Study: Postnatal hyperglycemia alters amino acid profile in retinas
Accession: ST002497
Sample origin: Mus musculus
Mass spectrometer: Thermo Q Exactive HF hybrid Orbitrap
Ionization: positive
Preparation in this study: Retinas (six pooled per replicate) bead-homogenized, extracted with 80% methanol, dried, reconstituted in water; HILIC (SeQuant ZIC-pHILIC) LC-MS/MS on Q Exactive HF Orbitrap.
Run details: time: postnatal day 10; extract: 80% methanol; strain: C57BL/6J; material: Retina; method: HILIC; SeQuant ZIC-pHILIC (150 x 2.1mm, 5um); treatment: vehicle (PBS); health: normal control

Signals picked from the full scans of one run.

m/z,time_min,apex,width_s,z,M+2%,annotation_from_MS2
285.159,2.97,4.5e7,13,1,1,tropicamide; C17H20N2O2 [M+H]+
207.057,2.97,1.3e6,13,1,25,C12H12ClO+
179.062,2.97,7.3e5,13,1,30,
204.105,2.97,4.9e5,11,-,-,
213.159,3.00,3.5e7,12,1,-,C11H21N2O2+
238.033,3.00,7.2e5,12,1,32,
171.149,3.02,1.5e7,11,1,-,
238.164,3.02,4.8e5,6,1,32,
217.100,3.02,4.5e5,8,1,-,
251.981,3.04,4.5e5,31,-,-,
221.074,3.09,1.2e6,13,1,3,C11H13N2OS+
173.111,3.09,9.4e5,12,1,-,
224.084,3.09,6.4e5,15,1,31,
244.190,3.09,5.6e5,10,1,-,
281.044,3.09,4.7e5,12,1,-,
195.124,3.13,8.5e5,6,1,7,
193.143,3.13,5.6e5,9,1,-,
190.089,3.17,2.0e6,8,1,3,C8H16NO2S+
201.123,3.17,7.0e5,8,1,5,
157.133,3.19,2.4e6,9,1,-,C8H17N2O+
156.138,3.22,2.7e6,9,1,6,
159.113,3.24,1.3e6,9,1,-,C7H15N2O2+
300.201,3.24,7.9e5,8,1,-,
194.117,3.26,1.2e6,10,-,-,C11H16NO2+
161.074,3.26,9.5e5,9,1,-,
218.084,3.26,4.6e5,7,1,-,
265.164,3.26,4.2e5,7,1,-,
176.074,3.29,1.8e7,6,1,4,C7H14NO2S+
192.159,3.29,3.4e6,9,1,-,Triisopropanolamine; C9H21NO3 [M+H]+
302.196,3.29,2.6e6,6,1,-,
208.046,3.29,1.4e6,6,1,7,
239.149,3.29,1.3e6,6,1,-,
256.175,3.29,1.2e6,6,1,3,
187.144,3.29,1.0e6,10,1,-,
201.160,3.29,4.2e5,7,-,-,
171.113,3.31,9.7e5,88,-,-,C8H15N2O2+
239.139,3.31,7.8e5,9,1,-,
117.102,3.41,1.2e6,14,1,-,
104.071,3.41,1.1e6,71,-,-,
128.954,3.43,9.2e5,149,-,-,
